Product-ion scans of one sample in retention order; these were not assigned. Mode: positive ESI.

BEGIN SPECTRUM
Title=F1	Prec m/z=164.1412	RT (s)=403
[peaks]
  134.0898 [7]
  135.1022 [23]
  148.1119 [5]
  149.1170 [29]
  164.1420 [100]
END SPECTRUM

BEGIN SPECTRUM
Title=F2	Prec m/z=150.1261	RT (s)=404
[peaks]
  120.0757 [2]
  134.0934 [8]
  135.1008 [57]
  136.1040 [8]
  150.1259 [100]
END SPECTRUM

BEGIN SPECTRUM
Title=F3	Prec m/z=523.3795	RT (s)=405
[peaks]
  483.3671 [2]
  485.3633 [2]
  520.2665 [3]
  520.4324 [3]
  521.4025 [2]
  523.3811 [100]
END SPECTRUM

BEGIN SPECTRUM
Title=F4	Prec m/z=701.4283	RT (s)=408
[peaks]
  158.9617 [12]
  226.9531 [37]
  439.2098 [5]
  589.2990 [7]
  645.3666 [100]
  646.3771 [68]
  647.3743 [23]
  657.4078 [7]
  658.3926 [14]
  699.4070 [4]
  701.4233 [29]
END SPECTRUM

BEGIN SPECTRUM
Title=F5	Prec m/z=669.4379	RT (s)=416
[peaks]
  150.1270 [3]
  669.4330 [100]
END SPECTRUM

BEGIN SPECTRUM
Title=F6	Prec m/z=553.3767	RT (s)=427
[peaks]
  263.1980 [3]
  313.1818 [31]
  314.1936 [6]
  509.3741 [8]
  510.3842 [4]
  511.3986 [9]
  512.4006 [10]
  550.6279 [100]
  551.4377 [6]
  551.6288 [45]
END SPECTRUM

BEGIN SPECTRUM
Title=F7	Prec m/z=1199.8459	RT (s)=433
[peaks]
  537.4000 [100]
  538.4017 [34]
  539.3981 [8]
  685.4412 [52]
  686.4420 [20]
  687.4441 [4]
END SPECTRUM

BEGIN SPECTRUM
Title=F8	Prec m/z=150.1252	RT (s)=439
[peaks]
  120.0764 [2]
  134.0911 [7]
  135.1009 [58]
  136.1049 [7]
  150.1255 [100]
END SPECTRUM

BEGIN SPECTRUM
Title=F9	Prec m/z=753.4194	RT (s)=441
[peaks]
  623.2657 [3]
  685.4336 [100]
  686.4360 [54]
  687.4418 [11]
  703.4220 [3]
  709.3670 [4]
  711.3911 [2]
  726.4570 [2]
  742.2268 [2]
END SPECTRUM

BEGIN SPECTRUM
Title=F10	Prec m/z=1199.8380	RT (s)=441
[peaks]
  537.3923 [100]
  538.3943 [30]
  539.3942 [8]
  540.4070 [3]
  685.4340 [42]
  686.4344 [20]
  687.4401 [3]
  703.4424 [2]
END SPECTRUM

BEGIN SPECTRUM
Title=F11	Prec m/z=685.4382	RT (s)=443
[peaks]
  685.4387 [100]
END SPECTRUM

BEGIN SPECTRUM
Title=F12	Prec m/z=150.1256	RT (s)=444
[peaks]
  121.0829 [1]
  134.0919 [8]
  135.1008 [57]
  136.1023 [6]
  150.1248 [100]
END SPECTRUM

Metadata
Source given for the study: Multiple
Mass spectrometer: micrOTOF-Q II
Preparation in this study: Ethyl acetate extracts of isolate cultures; LC-MS on micrOTOF-Q II.
Study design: Soil bacterial isolates were grown in media with high or low phosphate, with or without Arabidopsis root exudate, to see how phosphate and exudate change their metabolites. Each isolate from box one of the library was extracted with ethyl acetate.
Sample: extract: ethyl acetate; strain: isolate 202; treatment: root exudate added
Repository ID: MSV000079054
